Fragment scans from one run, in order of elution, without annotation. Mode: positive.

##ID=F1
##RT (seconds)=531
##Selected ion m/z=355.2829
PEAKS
331.303 : 100
191.189 : 98
332.222 : 98
321.097 : 91
251.229 : 89
199.171 : 88
177.163 : 86
190.163 : 86
206.120 : 82
353.262 : 81
246.073 : 79
303.229 : 79
100.082 : 77
280.078 : 75
$$$$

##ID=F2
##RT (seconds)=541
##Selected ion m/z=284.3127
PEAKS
135.117 : 100
228.040 : 90
257.992 : 84
241.217 : 81
149.098 : 77
171.114 : 76
260.951 : 74
282.277 : 73
197.025 : 71
263.840 : 69
142.928 : 68
222.119 : 65
273.255 : 65
72.934 : 61
$$$$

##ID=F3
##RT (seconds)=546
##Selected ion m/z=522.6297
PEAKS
179.144 : 100
180.064 : 86
214.154 : 86
410.231 : 81
317.207 : 79
519.798 : 78
371.249 : 76
388.849 : 76
155.963 : 74
252.881 : 74
288.919 : 74
241.882 : 72
133.084 : 69
271.321 : 69
$$$$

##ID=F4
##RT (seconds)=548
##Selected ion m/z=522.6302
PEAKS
320.856 : 100
520.580 : 75
520.310 : 74
472.328 : 68
247.943 : 66
285.795 : 64
187.001 : 63
489.317 : 63
268.293 : 62
276.290 : 61
306.899 : 59
432.765 : 57
477.668 : 57
162.900 : 54
$$$$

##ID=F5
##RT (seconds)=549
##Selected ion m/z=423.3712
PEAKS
288.924 : 100
421.201 : 34
142.939 : 32
199.018 : 31
126.941 : 29
220.943 : 28
357.651 : 27
347.264 : 26
370.175 : 26
227.055 : 26
385.224 : 26
421.365 : 26
405.022 : 24
421.263 : 24
$$$$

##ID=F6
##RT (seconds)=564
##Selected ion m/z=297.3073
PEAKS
256.262 : 100
257.264 : 32
295.108 : 7
245.227 : 6
258.267 : 6
158.968 : 5
230.982 : 5
151.026 : 5
184.886 : 5
238.253 : 5
225.854 : 5
226.946 : 4
$$$$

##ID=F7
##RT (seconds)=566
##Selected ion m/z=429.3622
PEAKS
226.948 : 100
228.957 : 37
283.810 : 34
249.151 : 34
303.059 : 34
263.126 : 30
289.217 : 30
316.198 : 29
427.308 : 28
362.004 : 27
158.963 : 27
408.285 : 27
387.243 : 26
141.163 : 26
$$$$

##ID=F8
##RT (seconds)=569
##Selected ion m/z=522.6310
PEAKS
252.878 : 100
388.849 : 58
184.888 : 54
165.023 : 44
488.278 : 43
271.320 : 40
497.202 : 38
385.244 : 37
499.107 : 37
320.857 : 36
323.053 : 36
373.441 : 36
498.596 : 36
320.901 : 35
$$$$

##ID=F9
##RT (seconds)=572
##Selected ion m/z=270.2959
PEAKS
243.840 : 100
172.168 : 89
236.249 : 77
222.102 : 63
89.051 : 60
252.271 : 60
203.844 : 58
237.182 : 58
$$$$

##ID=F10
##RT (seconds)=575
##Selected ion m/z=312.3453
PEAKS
241.165 : 100
105.031 : 95
270.158 : 85
272.292 : 78
171.023 : 71
184.887 : 71
310.309 : 51
$$$$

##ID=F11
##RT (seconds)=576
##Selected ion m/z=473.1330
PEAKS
471.106 : 100
172.115 : 22
471.336 : 14
116.053 : 13
431.355 : 9
471.251 : 9
270.022 : 8
128.160 : 7
174.112 : 7
204.076 : 6
270.967 : 6
305.280 : 5
173.115 : 5
200.944 : 5
$$$$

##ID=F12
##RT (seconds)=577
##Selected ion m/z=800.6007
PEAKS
624.517 : 100
625.520 : 84
226.946 : 34
626.524 : 25
137.062 : 24
288.916 : 22
666.539 : 20
160.085 : 19
196.076 : 19
593.810 : 19
149.139 : 18
193.081 : 18
371.153 : 18
494.561 : 18
$$$$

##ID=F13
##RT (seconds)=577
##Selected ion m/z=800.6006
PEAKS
624.516 : 100
625.519 : 82
626.525 : 30
226.951 : 19
326.886 : 14
494.562 : 14
442.860 : 13
606.501 : 12
460.279 : 12
792.682 : 10
710.596 : 10
516.314 : 10
297.092 : 10
340.280 : 9
$$$$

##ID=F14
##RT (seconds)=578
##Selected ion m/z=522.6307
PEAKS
520.588 : 100
263.131 : 34
253.882 : 28
289.071 : 28
488.816 : 25
453.481 : 24
305.910 : 23
233.120 : 23
271.285 : 23
330.838 : 22
309.195 : 22
388.859 : 21
299.191 : 21
456.840 : 19
$$$$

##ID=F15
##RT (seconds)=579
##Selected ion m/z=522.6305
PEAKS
271.321 : 100
320.864 : 100
270.314 : 82
158.969 : 79
520.587 : 79
253.882 : 72
485.363 : 69
474.278 : 66
128.952 : 62
439.328 : 62
127.146 : 61
241.152 : 61
456.840 : 61
284.945 : 59
$$$$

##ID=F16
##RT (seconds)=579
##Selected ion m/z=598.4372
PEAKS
596.368 : 100
595.380 : 96
226.949 : 73
424.821 : 60
473.247 : 50
430.913 : 48
596.427 : 48
320.869 : 47
396.909 : 46
262.936 : 44
333.184 : 43
463.903 : 42
563.357 : 42
595.931 : 42
$$$$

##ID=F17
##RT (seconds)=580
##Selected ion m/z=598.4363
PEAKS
595.373 : 100
587.904 : 54
595.917 : 50
561.401 : 49
430.916 : 45
144.082 : 43
577.522 : 35
596.928 : 35
542.385 : 34
563.853 : 34
404.911 : 33
596.447 : 32
327.912 : 31
280.114 : 30
$$$$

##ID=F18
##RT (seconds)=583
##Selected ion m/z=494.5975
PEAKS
270.312 : 100
492.293 : 31
288.924 : 30
226.950 : 29
362.911 : 21
492.552 : 21
242.295 : 20
465.336 : 19
380.718 : 19
238.917 : 18
432.236 : 18
438.252 : 18
459.289 : 18
382.830 : 18
$$$$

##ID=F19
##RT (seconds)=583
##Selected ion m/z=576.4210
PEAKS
574.416 : 100
573.418 : 88
226.951 : 87
446.170 : 68
306.891 : 64
574.202 : 61
217.100 : 60
424.312 : 59
573.910 : 59
574.910 : 55
267.154 : 54
530.396 : 54
443.002 : 53
439.261 : 52
$$$$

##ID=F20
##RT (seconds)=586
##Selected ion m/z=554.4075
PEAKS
226.944 : 100
543.384 : 84
552.643 : 75
272.197 : 67
210.119 : 65
380.291 : 65
133.084 : 63
243.174 : 62
300.263 : 62
551.359 : 62
106.953 : 60
265.962 : 60
302.097 : 55
417.302 : 55
$$$$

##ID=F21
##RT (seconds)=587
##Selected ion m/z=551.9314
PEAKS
272.716 : 100
545.336 : 91
543.369 : 88
305.183 : 86
543.910 : 86
544.364 : 86
306.892 : 80
289.085 : 74
298.029 : 74
542.407 : 72
265.958 : 69
543.873 : 69
549.340 : 68
265.134 : 65
$$$$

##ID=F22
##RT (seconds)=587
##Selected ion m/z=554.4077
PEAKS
551.352 : 100
551.907 : 87
550.616 : 75
420.886 : 71
552.387 : 64
387.302 : 58
210.108 : 55
243.186 : 54
270.987 : 53
290.169 : 51
544.393 : 46
551.639 : 46
552.645 : 45
534.552 : 43
$$$$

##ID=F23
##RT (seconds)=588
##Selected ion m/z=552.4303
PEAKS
550.625 : 100
158.964 : 54
129.991 : 53
550.892 : 53
134.087 : 50
265.955 : 50
263.116 : 49
243.137 : 48
503.234 : 48
528.002 : 46
216.092 : 45
511.365 : 45
184.890 : 44
480.212 : 44
$$$$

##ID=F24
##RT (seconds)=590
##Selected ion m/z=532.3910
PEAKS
530.528 : 100
529.825 : 77
529.332 : 64
521.365 : 52
521.868 : 50
268.953 : 43
276.147 : 43
395.736 : 43
530.380 : 43
313.222 : 41
522.383 : 41
361.800 : 40
468.789 : 40
523.375 : 40
$$$$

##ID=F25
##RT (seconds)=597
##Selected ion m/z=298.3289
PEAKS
257.245 : 100
184.886 : 91
279.139 : 89
219.104 : 69
284.891 : 66
186.178 : 61
134.105 : 59
145.060 : 54
185.890 : 54
245.056 : 54
227.959 : 51
171.112 : 50
283.103 : 47
$$$$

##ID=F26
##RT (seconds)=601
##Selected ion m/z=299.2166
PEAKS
245.146 : 100
241.152 : 97
252.876 : 95
208.136 : 81
228.124 : 79
185.890 : 74
239.908 : 67
258.271 : 67
187.107 : 62
199.946 : 60
259.282 : 60
257.235 : 59
297.240 : 59
172.016 : 58
$$$$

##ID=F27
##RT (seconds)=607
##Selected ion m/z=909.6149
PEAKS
631.326 : 100
226.949 : 78
681.349 : 56
702.861 : 45
632.326 : 36
682.352 : 28
634.898 : 26
158.963 : 26
362.920 : 24
405.134 : 23
747.513 : 22
635.889 : 21
770.844 : 21
635.343 : 20
$$$$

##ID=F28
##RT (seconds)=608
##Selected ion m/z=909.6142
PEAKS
226.951 : 100
631.324 : 100
362.929 : 91
681.339 : 72
770.852 : 53
632.333 : 52
634.880 : 52
522.601 : 45
242.925 : 42
498.901 : 41
839.482 : 38
220.940 : 33
683.407 : 33
840.485 : 33
$$$$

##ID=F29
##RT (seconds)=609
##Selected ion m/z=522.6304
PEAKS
388.864 : 100
488.341 : 100
520.585 : 85
418.264 : 68
278.016 : 55
450.367 : 52
184.887 : 51
252.872 : 51
284.297 : 49
270.311 : 47
417.260 : 47
320.865 : 46
224.764 : 45
479.990 : 44
$$$$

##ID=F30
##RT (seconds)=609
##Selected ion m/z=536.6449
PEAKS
495.300 : 100
496.303 : 25
533.372 : 5
497.304 : 5
203.102 : 4
292.938 : 4
505.245 : 4
331.174 : 3
534.339 : 3
465.159 : 3
268.972 : 3
516.291 : 3
492.603 : 3
447.774 : 3
$$$$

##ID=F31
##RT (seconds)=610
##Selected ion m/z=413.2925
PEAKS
410.471 : 100
301.141 : 89
411.473 : 85
411.319 : 48
229.069 : 45
305.169 : 42
371.155 : 41
317.296 : 37
173.083 : 36
153.098 : 36
153.130 : 35
312.292 : 35
299.319 : 34
207.101 : 33
$$$$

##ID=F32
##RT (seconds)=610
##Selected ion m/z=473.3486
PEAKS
417.254 : 100
305.128 : 83
361.190 : 59
249.069 : 42
362.193 : 38
418.261 : 27
394.146 : 15
421.210 : 15
250.066 : 15
419.262 : 14
265.967 : 13
470.497 : 13
164.056 : 12
306.129 : 12
$$$$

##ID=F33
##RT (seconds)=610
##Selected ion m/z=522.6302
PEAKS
474.324 : 100
475.315 : 90
520.581 : 80
320.855 : 77
270.313 : 72
413.270 : 59
226.953 : 55
414.283 : 50
170.997 : 49
273.723 : 47
300.290 : 46
313.274 : 46
462.489 : 46
184.979 : 45
$$$$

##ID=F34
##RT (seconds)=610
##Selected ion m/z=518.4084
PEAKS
473.318 : 100
361.191 : 90
305.130 : 58
362.194 : 35
474.318 : 35
417.253 : 25
249.067 : 21
516.528 : 14
306.134 : 11
270.313 : 10
363.194 : 10
418.260 : 9
515.351 : 8
441.303 : 7
$$$$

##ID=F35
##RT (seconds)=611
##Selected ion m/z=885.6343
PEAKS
495.299 : 100
494.564 : 60
496.301 : 33
413.265 : 30
414.272 : 18
495.567 : 15
410.472 : 9
498.312 : 7
496.563 : 6
491.428 : 6
881.522 : 5
523.479 : 5
752.787 : 5
299.126 : 5
$$$$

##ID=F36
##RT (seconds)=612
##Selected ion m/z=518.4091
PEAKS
305.129 : 100
473.318 : 51
474.319 : 44
361.188 : 28
451.372 : 25
179.984 : 23
362.203 : 21
132.995 : 21
417.257 : 19
450.833 : 19
463.256 : 18
158.963 : 18
245.041 : 18
109.061 : 17
$$$$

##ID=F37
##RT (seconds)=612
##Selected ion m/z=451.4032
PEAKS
413.267 : 100
414.273 : 48
412.124 : 37
243.936 : 36
259.020 : 33
447.105 : 33
261.109 : 31
449.182 : 31
189.018 : 31
448.099 : 30
449.309 : 29
250.844 : 27
190.007 : 27
264.083 : 27
$$$$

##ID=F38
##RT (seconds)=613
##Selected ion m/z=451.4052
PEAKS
419.241 : 100
307.193 : 79
366.163 : 71
414.280 : 69
383.103 : 66
449.212 : 65
371.173 : 63
448.255 : 63
393.223 : 61
234.194 : 60
403.239 : 60
413.270 : 47
$$$$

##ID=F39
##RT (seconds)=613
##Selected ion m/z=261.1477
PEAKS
258.274 : 100
259.290 : 51
217.887 : 50
237.955 : 48
204.865 : 45
179.878 : 43
222.114 : 43
$$$$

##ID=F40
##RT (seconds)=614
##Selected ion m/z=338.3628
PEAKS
321.313 : 100
303.303 : 74
322.316 : 60
184.173 : 51
191.175 : 42
211.202 : 41
95.092 : 37
233.230 : 34
212.196 : 34
304.311 : 32
206.901 : 30
317.215 : 30
223.248 : 28
163.152 : 28
$$$$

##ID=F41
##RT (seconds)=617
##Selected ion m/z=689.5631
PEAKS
687.447 : 100
686.455 : 50
643.539 : 48
317.200 : 47
324.866 : 47
226.956 : 46
488.789 : 43
687.518 : 43
377.212 : 40
558.878 : 40
136.055 : 39
467.553 : 39
620.713 : 38
405.852 : 37
$$$$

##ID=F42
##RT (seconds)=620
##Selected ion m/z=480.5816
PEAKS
189.102 : 100
349.199 : 100
158.964 : 91
117.093 : 86
464.378 : 85
343.410 : 78
269.870 : 75
451.237 : 75
413.270 : 74
226.947 : 71
256.291 : 68
466.516 : 68
306.826 : 66
328.120 : 65
$$$$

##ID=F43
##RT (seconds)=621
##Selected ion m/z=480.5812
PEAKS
226.947 : 100
256.301 : 89
228.269 : 86
477.772 : 84
358.294 : 82
463.014 : 81
350.829 : 77
287.243 : 72
299.194 : 70
308.998 : 70
477.335 : 70
243.127 : 68
291.142 : 68
299.046 : 68
$$$$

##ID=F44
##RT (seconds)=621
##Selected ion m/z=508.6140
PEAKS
284.294 : 100
172.118 : 90
302.179 : 88
151.004 : 81
363.151 : 76
465.240 : 75
413.266 : 73
414.776 : 72
127.112 : 70
173.077 : 69
226.951 : 69
371.160 : 66
256.265 : 61
262.100 : 61
$$$$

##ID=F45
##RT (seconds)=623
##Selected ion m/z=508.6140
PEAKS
256.260 : 100
306.895 : 57
494.163 : 56
284.288 : 52
304.978 : 50
419.227 : 48
268.972 : 46
441.161 : 46
255.290 : 45
196.182 : 44
282.353 : 44
320.861 : 44
434.241 : 44
226.941 : 43
$$$$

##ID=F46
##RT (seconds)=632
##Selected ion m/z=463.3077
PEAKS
463.303 : 100
226.950 : 77
188.081 : 34
461.240 : 32
215.882 : 32
455.331 : 30
158.966 : 28
454.890 : 28
460.386 : 28
239.148 : 28
258.889 : 28
271.197 : 28
339.198 : 28
425.354 : 28
$$$$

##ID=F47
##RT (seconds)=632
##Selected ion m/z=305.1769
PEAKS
181.089 : 100
267.958 : 90
247.119 : 81
281.906 : 77
303.112 : 76
294.187 : 68
280.908 : 65
132.988 : 61
303.181 : 61
280.351 : 58
$$$$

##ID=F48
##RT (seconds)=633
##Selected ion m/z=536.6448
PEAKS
284.302 : 100
226.956 : 41
228.109 : 37
439.191 : 36
534.842 : 36
297.270 : 34
223.950 : 34
324.229 : 34
98.103 : 32
202.841 : 32
129.992 : 30
290.094 : 30
533.845 : 30
471.788 : 28
$$$$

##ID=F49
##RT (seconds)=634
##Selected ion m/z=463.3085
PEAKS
226.955 : 100
242.291 : 47
158.965 : 31
409.119 : 28
403.143 : 27
329.233 : 27
320.178 : 26
326.875 : 26
461.737 : 26
253.870 : 25
445.247 : 25
279.992 : 25
381.858 : 25
315.226 : 24
$$$$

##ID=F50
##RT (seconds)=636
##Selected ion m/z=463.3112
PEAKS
226.952 : 100
463.305 : 40
158.964 : 33
275.170 : 33
419.347 : 28
270.319 : 28
461.793 : 28
325.075 : 27
168.080 : 26
352.798 : 24
394.214 : 23
419.844 : 22
256.206 : 22
461.168 : 22
$$$$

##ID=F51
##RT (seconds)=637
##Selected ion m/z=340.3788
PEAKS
338.338 : 100
297.290 : 49
338.108 : 46
160.128 : 45
111.119 : 44
282.247 : 42
278.182 : 36
323.849 : 34
106.949 : 33
121.100 : 32
$$$$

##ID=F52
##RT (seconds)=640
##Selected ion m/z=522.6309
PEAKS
520.583 : 100
320.856 : 81
270.311 : 65
252.873 : 46
388.852 : 42
389.881 : 42
301.214 : 36
425.845 : 35
442.708 : 35
243.941 : 34
426.449 : 34
142.941 : 32
303.342 : 32
487.477 : 32
$$$$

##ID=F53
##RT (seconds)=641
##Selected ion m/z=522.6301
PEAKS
184.886 : 100
520.576 : 45
270.314 : 44
441.303 : 41
320.860 : 32
491.312 : 30
187.112 : 28
271.310 : 28
356.912 : 28
246.856 : 27
371.197 : 24
519.305 : 24
142.941 : 24
270.272 : 22
$$$$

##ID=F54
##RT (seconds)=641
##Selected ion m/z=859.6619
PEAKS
441.294 : 100
442.297 : 30
226.949 : 24
430.924 : 10
443.305 : 9
510.814 : 9
468.809 : 8
249.109 : 7
441.352 : 7
556.752 : 7
305.164 : 7
334.208 : 7
679.648 : 7
455.783 : 7
$$$$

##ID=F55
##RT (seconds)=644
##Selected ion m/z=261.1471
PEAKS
220.105 : 100
$$$$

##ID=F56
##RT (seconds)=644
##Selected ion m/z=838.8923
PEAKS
226.950 : 100
566.888 : 36
362.926 : 32
634.866 : 29
583.242 : 22
635.895 : 19
702.871 : 15
270.987 : 15
430.910 : 12
294.940 : 11
420.811 : 11
267.103 : 10
425.269 : 10
158.965 : 10
$$$$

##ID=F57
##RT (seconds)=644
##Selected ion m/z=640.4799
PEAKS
226.952 : 100
638.464 : 71
362.925 : 64
569.307 : 64
174.161 : 56
637.304 : 54
587.442 : 53
570.323 : 47
243.144 : 46
611.463 : 46
614.844 : 46
322.865 : 45
387.792 : 43
303.795 : 42
$$$$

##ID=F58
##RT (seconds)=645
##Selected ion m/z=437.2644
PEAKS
320.864 : 100
252.875 : 84
291.105 : 72
246.931 : 69
322.871 : 65
353.826 : 62
371.155 : 62
388.869 : 62
435.222 : 62
149.025 : 60
369.938 : 59
435.378 : 59
97.098 : 57
321.871 : 57
$$$$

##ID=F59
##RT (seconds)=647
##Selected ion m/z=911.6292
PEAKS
494.563 : 100
495.567 : 70
226.953 : 50
631.320 : 35
683.360 : 25
327.097 : 24
880.592 : 23
841.485 : 23
228.956 : 22
336.943 : 22
816.059 : 22
650.676 : 22
684.360 : 22
400.807 : 21
$$$$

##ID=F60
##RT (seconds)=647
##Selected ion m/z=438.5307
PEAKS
315.159 : 100
185.884 : 94
375.331 : 92
347.846 : 90
375.999 : 86
292.066 : 84
371.163 : 84
135.003 : 82
232.898 : 82
326.004 : 82
357.150 : 82
237.243 : 78
170.150 : 76
437.002 : 69
$$$$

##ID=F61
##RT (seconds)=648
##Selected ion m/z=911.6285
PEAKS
494.566 : 100
495.570 : 75
226.948 : 65
631.327 : 45
749.535 : 31
265.963 : 24
294.932 : 24
840.500 : 23
163.061 : 23
820.737 : 22
177.094 : 21
209.042 : 21
909.649 : 21
90.975 : 20
$$$$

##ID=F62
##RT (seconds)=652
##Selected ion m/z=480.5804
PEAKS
441.296 : 100
442.310 : 21
265.962 : 12
297.304 : 10
354.999 : 10
388.304 : 10
422.759 : 10
478.534 : 10
349.177 : 9
105.066 : 8
364.727 : 8
341.874 : 8
103.884 : 8
158.087 : 8
$$$$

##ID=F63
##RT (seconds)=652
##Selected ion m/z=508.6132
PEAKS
441.295 : 100
372.164 : 44
308.886 : 43
226.947 : 42
442.295 : 37
454.206 : 29
355.955 : 27
443.303 : 27
270.315 : 27
438.233 : 27
441.349 : 27
214.218 : 26
227.944 : 26
242.238 : 26
$$$$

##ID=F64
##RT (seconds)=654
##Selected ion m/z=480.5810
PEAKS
441.295 : 100
478.525 : 17
442.299 : 15
257.301 : 9
208.946 : 9
243.297 : 9
478.315 : 9
435.257 : 8
189.015 : 8
465.359 : 8
343.023 : 8
398.985 : 8
256.192 : 8
256.299 : 7
$$$$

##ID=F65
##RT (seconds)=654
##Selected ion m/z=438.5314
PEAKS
214.250 : 100
215.259 : 92
242.284 : 91
372.164 : 85
436.493 : 75
149.023 : 72
268.306 : 69
406.726 : 68
391.180 : 63
183.113 : 62
241.047 : 62
252.871 : 62
382.144 : 60
406.227 : 60
$$$$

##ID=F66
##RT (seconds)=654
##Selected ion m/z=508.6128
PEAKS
441.295 : 100
256.263 : 64
270.310 : 56
439.156 : 41
256.298 : 28
438.256 : 27
442.296 : 27
457.852 : 27
257.273 : 27
308.890 : 25
426.795 : 25
435.054 : 25
306.886 : 24
172.068 : 23
$$$$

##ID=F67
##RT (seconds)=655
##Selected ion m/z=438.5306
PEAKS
371.160 : 100
232.974 : 66
360.653 : 65
412.745 : 61
116.108 : 59
242.284 : 59
243.285 : 59
436.258 : 59
216.929 : 57
225.908 : 57
327.832 : 57
427.881 : 57
222.116 : 56
383.304 : 55
$$$$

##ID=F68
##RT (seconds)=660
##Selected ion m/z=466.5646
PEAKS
464.304 : 100
265.961 : 78
226.951 : 72
367.172 : 54
161.937 : 49
242.284 : 49
400.127 : 45
352.802 : 40
400.223 : 40
464.782 : 40
160.966 : 39
276.201 : 39
173.096 : 38
286.836 : 38
$$$$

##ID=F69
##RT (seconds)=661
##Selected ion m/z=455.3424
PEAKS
320.863 : 100
184.887 : 88
413.262 : 86
452.472 : 81
189.015 : 60
315.157 : 60
151.032 : 58
164.919 : 58
453.380 : 58
218.924 : 56
218.101 : 52
385.069 : 51
317.073 : 49
416.726 : 48
$$$$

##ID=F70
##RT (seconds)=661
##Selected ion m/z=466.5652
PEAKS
265.962 : 100
244.166 : 52
275.170 : 50
449.250 : 46
219.172 : 46
83.119 : 45
456.483 : 45
226.948 : 44
464.765 : 44
158.967 : 41
362.929 : 41
463.775 : 40
399.825 : 38
319.299 : 36
$$$$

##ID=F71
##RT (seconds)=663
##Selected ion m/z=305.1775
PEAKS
303.142 : 100
303.104 : 62
173.117 : 48
169.018 : 45
185.903 : 45
212.242 : 44
225.119 : 37
235.130 : 36
288.199 : 36
$$$$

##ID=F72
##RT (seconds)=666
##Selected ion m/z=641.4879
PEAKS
639.407 : 100
283.258 : 21
496.849 : 16
606.899 : 14
353.876 : 14
107.966 : 14
345.199 : 14
639.674 : 14
158.966 : 14
242.933 : 14
371.159 : 14
375.950 : 13
498.278 : 13
513.267 : 13
$$$$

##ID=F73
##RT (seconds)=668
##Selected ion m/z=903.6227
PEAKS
226.950 : 100
661.302 : 88
362.920 : 69
575.263 : 55
839.493 : 45
515.246 : 39
702.852 : 36
634.888 : 32
662.304 : 32
566.894 : 29
770.852 : 27
576.264 : 22
491.213 : 22
227.952 : 21
$$$$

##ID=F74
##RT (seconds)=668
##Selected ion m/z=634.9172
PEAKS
226.950 : 100
362.925 : 66
430.911 : 32
158.962 : 28
566.886 : 13
632.432 : 13
239.145 : 11
633.415 : 10
363.925 : 10
447.892 : 9
371.172 : 9
540.880 : 9
599.388 : 9
570.309 : 8
$$$$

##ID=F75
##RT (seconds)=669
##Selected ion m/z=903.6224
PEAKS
661.300 : 100
575.265 : 84
226.950 : 62
634.878 : 55
662.304 : 44
576.270 : 40
362.922 : 38
498.899 : 36
839.508 : 33
515.247 : 31
430.909 : 26
593.281 : 24
770.855 : 21
702.866 : 19
$$$$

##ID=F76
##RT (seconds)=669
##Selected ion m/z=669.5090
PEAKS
226.953 : 100
362.922 : 54
667.395 : 44
430.918 : 41
283.260 : 36
158.964 : 36
536.879 : 31
300.025 : 26
431.910 : 26
667.487 : 24
85.929 : 23
530.026 : 23
235.133 : 22
174.164 : 21
$$$$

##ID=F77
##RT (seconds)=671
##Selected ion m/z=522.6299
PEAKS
270.317 : 100
388.856 : 75
320.862 : 69
520.582 : 68
455.313 : 48
184.885 : 43
520.526 : 41
271.316 : 35
520.308 : 33
486.793 : 30
519.806 : 29
437.233 : 26
517.445 : 26
226.950 : 26
$$$$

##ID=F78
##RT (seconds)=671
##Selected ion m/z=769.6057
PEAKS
226.950 : 100
158.962 : 56
498.902 : 37
430.910 : 26
766.543 : 14
566.884 : 14
207.843 : 14
336.976 : 14
713.384 : 12
767.512 : 12
291.159 : 12
314.286 : 12
332.182 : 12
467.398 : 11
$$$$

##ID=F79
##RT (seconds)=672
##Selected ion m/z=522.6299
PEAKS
520.575 : 100
388.853 : 47
184.889 : 39
252.881 : 31
184.925 : 28
520.535 : 27
349.021 : 27
486.285 : 25
185.128 : 25
320.864 : 25
520.687 : 25
220.932 : 24
270.317 : 24
258.245 : 22
$$$$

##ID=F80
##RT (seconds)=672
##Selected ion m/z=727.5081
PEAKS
685.435 : 100
226.954 : 62
252.885 : 49
727.517 : 37
474.733 : 32
723.477 : 29
383.243 : 28
249.912 : 27
456.825 : 27
401.929 : 27
107.968 : 26
158.962 : 26
315.229 : 26
327.224 : 26
$$$$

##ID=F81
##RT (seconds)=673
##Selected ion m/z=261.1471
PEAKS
187.061 : 100
176.784 : 83
188.980 : 63
220.098 : 58
248.768 : 57
153.096 : 56
178.982 : 54
95.046 : 52
193.078 : 52
259.119 : 52
259.081 : 48
123.999 : 46
204.122 : 45
122.076 : 42
$$$$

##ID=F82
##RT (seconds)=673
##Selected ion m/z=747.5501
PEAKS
469.280 : 100
226.946 : 51
519.295 : 25
430.913 : 23
709.374 : 22
345.228 : 22
745.404 : 22
141.054 : 20
494.561 : 19
409.200 : 19
263.837 : 18
176.078 : 18
327.253 : 17
158.967 : 17
$$$$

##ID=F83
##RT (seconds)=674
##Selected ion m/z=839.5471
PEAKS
226.950 : 100
583.249 : 58
634.869 : 31
430.916 : 28
584.256 : 22
702.865 : 20
227.202 : 17
498.895 : 16
362.921 : 16
585.257 : 15
270.988 : 13
771.496 : 13
375.880 : 12
463.449 : 11
$$$$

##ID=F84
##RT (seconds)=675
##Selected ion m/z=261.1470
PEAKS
259.117 : 100
210.803 : 61
168.128 : 54
259.112 : 52
66.030 : 51
130.062 : 49
186.088 : 49
190.983 : 47
188.988 : 45
122.982 : 42
202.119 : 42
65.026 : 38
259.157 : 35
$$$$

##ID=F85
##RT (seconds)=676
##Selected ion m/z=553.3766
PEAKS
497.279 : 100
498.281 : 35
551.349 : 15
441.210 : 10
550.632 : 7
442.225 : 6
499.287 : 6
265.962 : 5
551.827 : 4
538.310 : 4
216.920 : 3
496.880 : 3
497.194 : 3
303.135 : 3
$$$$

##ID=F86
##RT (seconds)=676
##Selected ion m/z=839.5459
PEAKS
226.953 : 100
430.913 : 51
583.248 : 48
791.540 : 29
301.209 : 27
566.883 : 23
702.865 : 22
584.259 : 22
294.931 : 20
634.884 : 18
426.192 : 16
242.928 : 16
836.875 : 16
567.882 : 16
$$$$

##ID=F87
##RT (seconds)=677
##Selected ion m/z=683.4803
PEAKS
613.341 : 100
226.947 : 91
150.126 : 61
264.121 : 56
612.984 : 52
317.282 : 47
158.963 : 46
379.912 : 44
561.394 : 44
199.092 : 43
265.968 : 42
279.149 : 42
371.813 : 42
447.916 : 42
$$$$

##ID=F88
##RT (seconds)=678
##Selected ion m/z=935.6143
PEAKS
579.258 : 100
503.245 : 68
226.950 : 68
534.259 : 57
552.241 : 49
504.248 : 45
580.264 : 44
476.255 : 35
831.546 : 29
638.279 : 27
507.271 : 26
493.231 : 24
535.269 : 23
551.246 : 23
$$$$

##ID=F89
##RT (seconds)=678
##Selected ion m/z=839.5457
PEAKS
226.952 : 100
583.250 : 34
566.883 : 27
498.901 : 25
362.927 : 22
430.915 : 21
702.860 : 20
555.216 : 13
634.869 : 13
584.248 : 13
792.562 : 13
301.204 : 12
837.590 : 11
294.944 : 10
$$$$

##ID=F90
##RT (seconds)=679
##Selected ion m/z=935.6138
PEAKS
534.259 : 100
579.259 : 83
503.246 : 68
504.248 : 62
580.265 : 38
226.952 : 35
535.269 : 35
551.232 : 32
362.932 : 30
566.249 : 29
493.253 : 23
536.272 : 22
553.229 : 19
493.215 : 18
$$$$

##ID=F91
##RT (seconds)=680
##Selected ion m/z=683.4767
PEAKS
226.951 : 100
681.573 : 54
388.855 : 45
566.916 : 43
681.442 : 41
680.452 : 38
515.927 : 37
136.134 : 34
264.137 : 34
231.940 : 30
457.850 : 29
680.410 : 29
569.388 : 28
252.869 : 27
$$$$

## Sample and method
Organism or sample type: Cyanobacteria
MS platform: maXis
Preparation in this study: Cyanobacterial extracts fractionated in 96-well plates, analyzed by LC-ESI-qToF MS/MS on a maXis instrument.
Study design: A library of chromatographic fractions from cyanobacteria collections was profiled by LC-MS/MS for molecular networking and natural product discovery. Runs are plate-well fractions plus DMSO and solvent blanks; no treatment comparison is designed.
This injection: method: LC-ESI-qToF MS/MS, maXis
Data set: Cyanobacteria
